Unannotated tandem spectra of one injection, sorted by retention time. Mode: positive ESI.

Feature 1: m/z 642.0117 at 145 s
ProductMz        RA
  190.016       290
  222.091       342
  252.931       381
  341.202       276
  353.957       303
  371.960       395
  373.956       434
  389.987       303
  461.934       395
  470.067       461
  540.010       461
  602.020      1000
  603.022       487
  617.345       290

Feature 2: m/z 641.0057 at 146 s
ProductMz        RA
  176.894        74
  182.968        80
  288.932        77
  290.009        77
  301.803        80
  329.975       102
  456.993        80
  518.022        77
  562.018       111
  582.028       228
  582.100        80
  602.022       376
  604.395        89
  641.001      1000

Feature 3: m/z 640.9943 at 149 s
ProductMz        RA
  172.984       189
  269.936       195
  274.931       171
  277.149       195
  332.899       189
  385.182       189
  391.975       171
  488.296       177
  538.026       244
  582.012       183
  602.023       585
  603.032       354
  617.965       256
  640.995      1000

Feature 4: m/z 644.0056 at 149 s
ProductMz        RA
  162.999        38
  183.948        41
  317.978        38
  395.973        61
  417.981        43
  536.821        50
  539.999        47
  582.010        43
  602.033       106
  618.628        49
  639.957        72
  641.006       247
  641.511       103
  644.012      1000

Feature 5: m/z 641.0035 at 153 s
ProductMz        RA
  242.977       158
  266.929       100
  268.986       154
  285.947       136
  287.949       113
  298.911       145
  311.948       213
  364.815       109
  540.135       131
  577.982       145
  602.020       846
  602.600       104
  636.317       122
  641.009      1000

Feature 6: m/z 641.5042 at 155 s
ProductMz        RA
  186.970       304
  291.951       268
  307.999       295
  331.923       259
  373.961       241
  389.048       312
  415.787       259
  476.008       250
  542.021       563
  560.486       250
  582.014       366
  595.673       250
  602.016      1000
  602.042       839

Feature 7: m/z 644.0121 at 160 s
ProductMz        RA
  187.075        70
  379.890        73
  433.104        63
  435.981        63
  455.988        63
  591.581        77
  602.023       232
  609.809        70
  622.012        75
  637.984        73
  640.998       390
  641.504       207
  642.016        61
  644.010      1000

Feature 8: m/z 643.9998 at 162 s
ProductMz        RA
  158.018       192
  196.981       166
  237.918       199
  267.946       192
  348.817       298
  437.137       166
  493.729       245
  517.995       166
  531.414       272
  602.018       424
  604.451       172
  608.146       212
  641.007      1000
  641.517       212

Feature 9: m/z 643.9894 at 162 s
ProductMz        RA
  310.934       239
  317.957       225
  331.959       196
  398.041       217
  469.981       232
  520.009       239
  559.940       283
  577.835       225
  582.003       319
  602.022       565
  639.975       290
  641.006      1000
  641.243       254
  641.505       427

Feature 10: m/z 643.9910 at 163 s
ProductMz        RA
  205.974       326
  249.995       348
  285.950       359
  294.882       359
  318.988       348
  462.296       326
  521.988       326
  535.146       370
  569.087       359
  602.019      1000
  622.039       456
  640.996       706
  641.040       337
  641.277       380

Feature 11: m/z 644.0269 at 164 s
ProductMz        RA
  267.952       185
  371.964       245
  387.066       192
  394.969       205
  454.006       225
  501.780       212
  522.017       225
  522.975       245
  523.063       219
  561.040       199
  602.019      1000
  641.005      1000
  641.141       192
  642.349       185

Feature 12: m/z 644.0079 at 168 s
ProductMz        RA
  243.945        45
  249.895        57
  254.928        47
  268.985        55
  371.962        59
  415.272        55
  484.951        51
  518.009        80
  518.759        45
  564.769        51
  602.032       170
  640.997       305
  641.325        64
  644.009      1000

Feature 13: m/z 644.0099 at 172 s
ProductMz        RA
  161.013        48
  205.962        46
  212.924        59
  243.934        50
  294.829        52
  368.954        65
  385.912        61
  517.981        46
  551.494        50
  563.983        52
  602.005       120
  641.000       103
  641.498       253
  644.011      1000

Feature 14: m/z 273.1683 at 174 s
ProductMz        RA
  136.932       149
  143.166       105
  158.945        77
  166.991        90
  170.997        93
  200.998        87
  208.920        87
  212.960        74
  226.070        84
  248.907       102
  250.057        90
  250.941        96
  262.953        90
  273.168      1000

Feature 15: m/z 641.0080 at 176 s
ProductMz        RA
  125.994       385
  252.878       292
  272.848       271
  289.952       396
  307.007       458
  318.908       292
  329.968       313
  349.923       344
  555.946       281
  559.950       292
  562.016       490
  599.908       375
  602.020      1000
  621.828       302

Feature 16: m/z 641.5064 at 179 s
ProductMz        RA
  120.975       273
  260.999       293
  270.921       353
  308.907       323
  398.967       333
  423.260       343
  455.983       424
  518.022       283
  547.061       333
  582.026       363
  598.965       313
  602.025      1000
  603.029       373
  641.512       980

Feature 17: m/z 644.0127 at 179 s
ProductMz        RA
  141.986        74
  233.001        76
  257.935        69
  274.879        94
  356.793        69
  435.963        71
  479.978        76
  499.992        69
  533.468        69
  537.154        91
  602.020       300
  641.003       464
  641.518       145
  644.010      1000

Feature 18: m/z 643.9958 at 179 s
ProductMz        RA
  204.973       188
  256.905       188
  351.070       194
  453.417       165
  538.173       188
  572.779       188
  573.992       165
  602.018       876
  602.804       194
  612.921       206
  622.988       212
  637.971       200
  640.998      1000
  641.506       294

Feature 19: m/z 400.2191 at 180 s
ProductMz        RA
  115.958       523
  133.969      1000
  151.983       384
  161.007       349
  288.862       337
  289.957       372
  346.952       360
  356.958       384
  356.995       884
  368.172       360
  376.008       360
  377.006       372
  378.005       442
  378.990       768

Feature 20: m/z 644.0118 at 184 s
ProductMz        RA
  179.021        60
  241.886        55
  308.846        41
  352.918        41
  386.818        41
  404.870        41
  431.830        52
  546.961        42
  585.523        47
  602.023       137
  603.028        68
  641.001       399
  641.508        64
  644.012      1000

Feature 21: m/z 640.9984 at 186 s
ProductMz        RA
   90.977       242
  178.021       242
  247.934       252
  258.904       344
  413.971       354
  454.558       242
  481.008       242
  492.016       293
  495.837       242
  598.921       263
  602.023      1000
  618.025       303
  620.937       242
  622.049       293

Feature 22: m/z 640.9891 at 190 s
ProductMz        RA
  125.030       255
  212.917       500
  222.940       255
  279.117       255
  329.997       246
  332.929       318
  540.000       391
  560.966       291
  580.260       264
  581.465       300
  582.012       391
  583.022       373
  602.027      1000
  615.045       455

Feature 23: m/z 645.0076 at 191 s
ProductMz        RA
  202.988       161
  317.996       116
  425.288       131
  478.143       121
  540.957       121
  581.305       156
  585.990       171
  594.967       141
  599.367       126
  603.031       166
  640.763       136
  641.501       206
  643.258       136
  645.017      1000

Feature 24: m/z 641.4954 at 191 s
ProductMz        RA
  212.917       583
  276.994       834
  284.973       483
  307.954       450
  375.984       500
  415.955       500
  420.863       467
  484.979       417
  503.016       550
  514.878       800
  549.099       433
  555.386       433
  602.026      1000
  637.970       567

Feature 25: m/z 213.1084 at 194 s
ProductMz        RA
   85.082        82
  127.055        97
  131.083        94
  136.028        91
  149.021       101
  160.048        94
  162.009       116
  171.011        88
  182.208       110
  185.024        88
  187.007       101
  195.127        88
  196.141       107
  213.110      1000

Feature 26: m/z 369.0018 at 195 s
ProductMz        RA
  173.074       673
  209.926       796
  215.923       653
  229.918       898
  243.938       673
  254.921       673
  254.988       653
  257.072       612
  269.937       837
  304.887       673
  311.954       755
  323.019       653
  342.869       653
  348.692      1000

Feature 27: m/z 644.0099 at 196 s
ProductMz        RA
  200.033        95
  244.928        81
  309.955        95
  311.943        67
  397.829        70
  439.942        98
  542.013       137
  562.027        84
  582.010        87
  602.022       274
  603.021        87
  640.999       452
  641.495       162
  644.014      1000

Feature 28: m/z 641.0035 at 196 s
ProductMz        RA
  245.938       143
  252.865       128
  254.798       163
  276.027       153
  349.966       133
  365.845       204
  383.070       214
  435.952       122
  539.994       189
  602.030       582
  603.025       128
  610.837       133
  615.285       138
  641.006      1000

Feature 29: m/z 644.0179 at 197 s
ProductMz        RA
  194.984        61
  260.930        70
  283.093        66
  335.953        77
  395.020        61
  441.045        75
  519.003        63
  594.979        68
  595.784        63
  602.029       157
  640.996       284
  641.492        89
  641.532        92
  644.012      1000

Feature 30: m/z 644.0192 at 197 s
ProductMz        RA
  122.068        49
  295.983        35
  320.950        42
  518.006        55
  523.982        39
  528.003        38
  598.999        45
  602.023       135
  603.489        40
  622.036        39
  640.999       107
  641.134        47
  641.503       125
  644.011      1000

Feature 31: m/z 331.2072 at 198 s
ProductMz        RA
  155.019        74
  191.925        65
  243.899        91
  285.120        61
  287.999        78
  303.847        71
  305.892        55
  307.965        97
  314.276        91
  322.716        61
  329.022        58
  329.128        81
  331.206      1000

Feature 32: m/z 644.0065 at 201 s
ProductMz        RA
  274.935        54
  396.382        60
  503.011        50
  540.010        69
  550.981        84
  578.841        60
  580.854        74
  597.933        62
  602.013        55
  603.026        54
  622.030        77
  641.008       280
  641.513        69
  644.011      1000

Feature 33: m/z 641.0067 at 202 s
ProductMz        RA
  288.930       318
  298.998       247
  312.904       200
  351.962       171
  385.257       188
  443.025       206
  455.976       294
  544.806       147
  582.010       247
  601.433       206
  601.951       229
  602.022       600
  603.034       218
  641.000      1000

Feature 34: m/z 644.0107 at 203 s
ProductMz        RA
  102.968        47
  191.972        42
  211.020        39
  291.913        38
  310.016        44
  316.035        41
  452.936        39
  459.998        47
  518.005        39
  602.022       210
  603.016        44
  641.012       175
  641.493        63
  644.010      1000

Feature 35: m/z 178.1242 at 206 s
ProductMz        RA
   97.990        47
  119.048       205
  146.055       100
  153.977        53
  154.954        69
  158.988        76
  178.122      1000

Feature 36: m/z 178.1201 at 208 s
ProductMz        RA
   91.053        78
  118.918        31
  119.049       158
  134.019        49
  153.032        36
  172.957        52
  178.123      1000

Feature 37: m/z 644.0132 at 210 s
ProductMz        RA
  227.960        84
  234.917       123
  238.862        96
  305.131       105
  475.843        99
  510.922        96
  535.032       102
  562.000        96
  589.483        90
  598.022        93
  602.037       241
  622.016       108
  641.000       464
  644.009      1000

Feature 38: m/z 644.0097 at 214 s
ProductMz        RA
  173.009        82
  212.915        77
  243.951       100
  251.948        70
  285.000        87
  537.953       122
  578.716        77
  602.020       227
  603.655        82
  627.034        92
  637.118        85
  641.000       127
  641.509        80
  644.010      1000

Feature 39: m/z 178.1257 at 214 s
ProductMz        RA
   99.985        95
  101.950        70
  115.981        53
  119.053        64
  120.054       146
  124.969        64
  151.000        76
  178.122      1000

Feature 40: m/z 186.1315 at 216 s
ProductMz        RA
   84.957        92
  118.967        73
  127.095        70
  135.086        98
  159.005       151
  159.966        67
  162.101       106
  163.116      1000
  163.939        87
  164.123        81
  177.014        73
  181.126       132
  183.951        70
  186.131       106

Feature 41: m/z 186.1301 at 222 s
ProductMz        RA
   75.026       139
   79.003        66
  127.096       178
  135.085        84
  145.109       147
  161.951        94
  162.008        81
  162.096        68
  163.115      1000
  164.110        73
  181.126       341
  182.129       115
  182.960        89
  186.130       407

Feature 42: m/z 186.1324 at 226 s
ProductMz        RA
  125.068        71
  127.094       267
  128.954        79
  136.941        71
  143.094        83
  145.103       369
  163.005       141
  163.115      1000
  163.940        81
  164.114        88
  179.993        71
  181.122       121
  182.118        71
  186.129       207

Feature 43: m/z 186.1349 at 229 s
ProductMz        RA
   84.957        80
   89.046        89
   99.061        69
  116.915        69
  119.951        98
  127.093        91
  145.102        69
  163.113      1000
  164.117        98
  169.154        67
  181.125       338
  181.953       107
  182.129       133
  186.135       131

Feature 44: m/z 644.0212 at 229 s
ProductMz        RA
  152.898       433
  230.968       463
  283.937       388
  335.338       493
  393.973       567
  434.935       418
  473.995       388
  531.325       388
  543.266       538
  563.214       448
  601.979       433
  602.025       657
  641.007      1000
  641.512       493

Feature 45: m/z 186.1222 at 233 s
ProductMz        RA
  101.957       111
  107.051        89
  114.973       170
  121.070        71
  127.092       151
  145.105       259
  163.114      1000
  163.202       154
  163.943        74
  164.116       120
  181.121       426
  181.952        77
  182.131        77
  183.119       142

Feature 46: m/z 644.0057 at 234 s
ProductMz        RA
  243.946        81
  261.116        84
  347.883        78
  402.101        78
  414.900       107
  457.968        96
  494.485        99
  497.926        75
  513.013        75
  567.096       128
  574.041       110
  589.976       102
  640.995       242
  644.011      1000

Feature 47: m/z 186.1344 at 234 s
ProductMz        RA
   75.027       109
   86.089       126
  118.941        59
  126.056        65
  127.095       238
  128.095       168
  132.047        74
  145.106       215
  163.116      1000
  165.116        82
  181.126       435
  181.949       171
  182.127       132
  186.131        85

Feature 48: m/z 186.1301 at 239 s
ProductMz        RA
   75.026        92
   79.023        44
   93.037        65
  115.054        50
  129.943        59
  140.998        35
  145.101       183
  161.098        57
  163.115      1000
  167.037        39
  170.962        43
  181.126       279
  181.950        41
  186.129        81

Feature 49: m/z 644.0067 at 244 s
ProductMz        RA
  184.992        88
  205.089        72
  268.906        99
  333.945        72
  350.946        80
  455.983       102
  497.170        80
  501.032        91
  543.132        80
  602.031       113
  617.969       110
  628.100        99
  640.984        91
  644.008      1000

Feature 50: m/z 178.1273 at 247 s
ProductMz        RA
   90.949       243
   91.056      1000
   93.978       371
  119.048       772
  120.053       614
  132.102       300
  135.086       500
  164.083       500
  167.023       386

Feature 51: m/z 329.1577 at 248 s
ProductMz        RA
   85.100        47
  213.168        60
  216.931        53
  222.950        58
  229.957        40
  231.010        37
  231.073        39
  242.907        49
  260.006        44
  269.182        42
  283.153        72
  309.149        58
  312.244        47
  329.159      1000

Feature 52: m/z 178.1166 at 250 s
ProductMz        RA
  109.054       196
  116.974       261
  119.048      1000
  141.002       293
  156.975       261
  159.017       185
  166.982       261

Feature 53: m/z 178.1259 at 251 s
ProductMz        RA
   91.054        38
  119.047       240
  149.011        38
  159.012        38
  178.124      1000

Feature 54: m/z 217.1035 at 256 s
ProductMz        RA
  134.014        84
  140.999        84
  159.006       181
  176.955       106
  184.931        97
  194.981        97
  217.105      1000

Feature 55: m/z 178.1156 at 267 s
ProductMz        RA
  119.049      1000
  137.919       224
  151.973       207
  155.983       224
  162.051       198

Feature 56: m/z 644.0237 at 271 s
ProductMz        RA
  200.982        91
  232.031        99
  235.002        59
  269.024        56
  361.005        65
  514.462        83
  525.011        70
  581.039        78
  600.989       134
  602.026        56
  605.967        67
  641.007        81
  641.507       145
  644.016      1000

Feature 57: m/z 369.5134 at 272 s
ProductMz        RA
  123.086       750
  179.106       833
  186.058       694
  220.026       583
  243.935       722
  247.165       917
  268.909       694
  297.986       833
  303.930      1000
  304.026       694
  345.975       972
  347.755       667
  355.957       667
  364.980       917

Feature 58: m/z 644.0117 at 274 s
ProductMz        RA
  209.070        66
  375.953        97
  429.133       102
  476.977        75
  540.000        69
  541.925        66
  553.023        64
  564.004        91
  585.845        69
  602.024       160
  639.552       144
  641.003        69
  642.005        91
  644.005      1000

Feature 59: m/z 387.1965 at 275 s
ProductMz        RA
  192.946        69
  194.982        72
  202.109        66
  218.864        66
  234.954        66
  240.161        72
  261.104        69
  291.112       130
  331.060        66
  341.849        77
  349.799        77
  382.861        88
  385.341       107
  387.196      1000

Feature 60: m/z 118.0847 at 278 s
ProductMz        RA
  117.072       100
  118.086      1000

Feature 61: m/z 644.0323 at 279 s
ProductMz        RA
  133.974       448
  144.963       358
  269.106       358
  355.818       343
  385.269       448
  394.205       373
  400.021       552
  411.858       448
  563.010       358
  578.930       343
  622.025       388
  636.816       403
  640.995       612
  641.497      1000

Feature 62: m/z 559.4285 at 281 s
ProductMz        RA
  117.091       345
  175.133       655
  176.137       252
  233.171       338
  234.003       273
  234.182       259
  288.912       230
  291.223       266
  367.271       309
  456.341       259
  521.767       223
  522.419       209
  541.394      1000
  542.403       468

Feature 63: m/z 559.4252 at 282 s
ProductMz        RA
  115.076       189
  117.089       517
  175.132      1000
  233.175       161
  311.118       167
  405.990       200
  450.920       194
  455.306       189
  455.935       206
  505.008       261
  528.024       183
  541.402       811
  542.384       300
  559.425       206

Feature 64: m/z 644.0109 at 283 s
ProductMz        RA
   99.987        92
  142.025        74
  151.975        83
  219.118        65
  257.031        71
  313.076       145
  352.907        77
  482.000        74
  561.103        74
  579.946        98
  596.480        74
  619.016       134
  638.117        83
  644.006      1000

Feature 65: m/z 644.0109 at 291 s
ProductMz        RA
  192.135       104
  288.923        69
  408.999        83
  419.038        56
  480.995        66
  499.983        80
  544.656        56
  585.709        59
  601.997        56
  605.758        73
  640.349       111
  641.712        83
  644.011      1000

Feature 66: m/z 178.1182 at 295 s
ProductMz        RA
   97.989       133
  119.048      1000
  130.079       138
  136.930       148
  146.962       128
  152.949       102

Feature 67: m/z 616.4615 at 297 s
ProductMz        RA
  227.924       623
  243.943       885
  245.933       984
  252.930       639
  265.945       618
  267.941       974
  331.951       759
  349.963       848
  393.972       963
  455.987       723
  475.990      1000
  477.987       691
  540.010       744
  616.470       733

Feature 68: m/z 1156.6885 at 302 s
ProductMz        RA
  256.169       202
  345.179       222
  425.241       149
  443.254       208
  444.251       175
  488.269       193
  538.321       249
  556.330       172
  601.361       316
  602.358       272
  669.425       219
  858.494       243
  945.520       444
 1156.686      1000

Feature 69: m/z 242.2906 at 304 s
ProductMz        RA
   85.100       788
  173.016      1000
  194.968       485
  201.973       485
  214.883       818

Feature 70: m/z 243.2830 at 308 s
ProductMz        RA
   74.931       308
   85.099       333
   97.996       173
  179.187       179
  186.994       186
  195.996       160
  202.108       141
  243.287      1000

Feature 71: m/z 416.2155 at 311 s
ProductMz        RA
  104.062       118
  112.046        69
  118.001        54
  119.085      1000
  120.088        73
  135.075        73
  151.073       109
  151.975        79
  167.077        91
  186.927        79
  219.205        85
  292.852        69
  371.978        63
  374.875        73

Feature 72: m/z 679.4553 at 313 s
ProductMz        RA
  167.009       750
  368.959       695
  448.739       833
  455.978       583
  466.154       639
  476.152       556
  491.122       833
  492.361       944
  586.279       639
  613.948       833
  649.000       778
  650.637       556
  672.046       722
  677.403      1000

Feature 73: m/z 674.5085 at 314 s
ProductMz        RA
  117.092       179
  167.024       260
  175.135       171
  177.035       195
  184.927       203
  271.112       154
  300.963       179
  396.965       179
  409.300       195
  478.298       203
  483.286       163
  590.674       268
  658.483       293
  674.504      1000

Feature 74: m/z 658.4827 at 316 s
ProductMz        RA
  117.091      1000
  118.094       118
  175.130       419
  176.133       207
  233.172       554
  234.168       108
  291.217       111
  349.265        67
  407.308        87
  408.300       154
  484.369        67
  555.138        70
  575.598       104
  602.894        65

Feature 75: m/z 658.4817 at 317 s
ProductMz        RA
  117.090      1000
  118.097        75
  159.133        75
  175.134       747
  176.135       100
  203.027        67
  233.173       611
  291.214       285
  349.264       121
  407.297       121
  425.310        77
  545.403        69
  636.977        75
  658.482       216

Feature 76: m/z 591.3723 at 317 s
ProductMz        RA
  134.045       104
  137.003        87
  170.921        90
  190.022        80
  292.883       100
  308.219        77
  403.761       104
  447.135        74
  467.266        87
  535.931       107
  545.355       157
  546.340        77
  589.328        80
  591.376      1000

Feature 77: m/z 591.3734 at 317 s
ProductMz        RA
  114.119        83
  121.023        99
  184.996        69
  252.985       125
  258.949       106
  288.964        79
  331.954        79
  468.200        86
  489.126        79
  523.145        83
  539.076        76
  542.055       142
  568.053       122
  591.374      1000

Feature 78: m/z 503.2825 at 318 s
ProductMz        RA
  152.997        78
  177.113        86
  212.921        61
  289.043        58
  341.250        49
  371.244        61
  393.981        49
  399.241        61
  417.259        46
  456.972        58
  457.268       176
  501.341        69
  503.285      1000

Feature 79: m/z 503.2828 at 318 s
ProductMz        RA
  164.013        43
  185.058        46
  320.259        49
  357.187        42
  398.956        45
  401.154        45
  404.886        42
  423.206        39
  457.283       133
  463.981        43
  485.371        45
  486.346        45
  501.020        56
  503.286      1000

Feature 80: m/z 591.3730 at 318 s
ProductMz        RA
   80.946        87
  172.021        90
  204.035       111
  244.983       122
  328.865        83
  371.221        80
  413.310        83
  465.865       122
  502.998        97
  534.975        80
  545.353       104
  547.390       101
  574.319       132
  591.371      1000

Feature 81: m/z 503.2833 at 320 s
ProductMz        RA
  101.070        24
  152.148        32
  161.135        25
  197.977        33
  237.009        24
  271.048        24
  280.948        25
  399.240        47
  400.249        31
  437.041        28
  457.275       127
  458.278        62
  459.019        34
  503.281      1000

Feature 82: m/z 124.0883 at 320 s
ProductMz        RA
   83.061        81
  116.965        58
  124.087      1000

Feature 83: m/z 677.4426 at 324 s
ProductMz        RA
   99.078        65
  111.925        78
  117.089        73
  174.010        76
  195.024        98
  223.090        55
  230.923        60
  237.109        71
  238.988        76
  407.059        58
  490.022        55
  574.282        78
  674.501        91
  677.451      1000

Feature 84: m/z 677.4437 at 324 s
ProductMz        RA
   99.080        45
  141.092        45
  220.833        57
  533.015        45
  558.671        67
  619.051        53
  629.028        57
  629.602        53
  630.997        47
  631.818        53
  656.140        69
  663.008        47
  675.417        63
  677.446      1000

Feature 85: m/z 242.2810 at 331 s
ProductMz        RA
   85.099       116
  149.133        34
  202.122        52
  242.285      1000

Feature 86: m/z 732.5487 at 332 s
ProductMz        RA
  117.090       354
  133.969       101
  175.129       213
  314.059       130
  346.931       112
  350.280       152
  357.142       108
  358.006       108
  447.293       108
  658.013       119
  668.037       112
  686.039       148
  716.510       108
  732.555      1000

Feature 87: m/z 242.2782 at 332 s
ProductMz        RA
   85.102      1000
  104.982       363
  152.979       231

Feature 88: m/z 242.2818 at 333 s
ProductMz        RA
   85.101       101
  181.066        44
  184.146        61
  210.128        56
  218.046        32
  242.284      1000

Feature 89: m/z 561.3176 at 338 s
ProductMz        RA
   89.050        24
  251.880        27
  262.836        25
  317.203        27
  346.238        21
  354.782        31
  361.044        32
  365.885        21
  397.206        27
  441.829        20
  458.264        29
  515.313       172
  516.321        41
  561.325      1000

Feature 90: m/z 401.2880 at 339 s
ProductMz        RA
  133.966       146
  157.012       101
  193.974       101
  220.106        84
  247.931       140
  248.915        91
  324.000       162
  336.984       104
  366.453        97
  366.998       104
  377.004       188
  379.995       110
  386.996       114
  401.290      1000

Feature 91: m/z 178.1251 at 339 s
ProductMz        RA
  112.910        81
  119.044        89
  120.050        54
  122.011       111
  135.928        76
  178.122      1000

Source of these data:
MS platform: maXis
Study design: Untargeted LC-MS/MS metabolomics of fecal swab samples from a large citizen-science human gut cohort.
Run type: blank
Study: AmericanGut3K dataset
MassIVE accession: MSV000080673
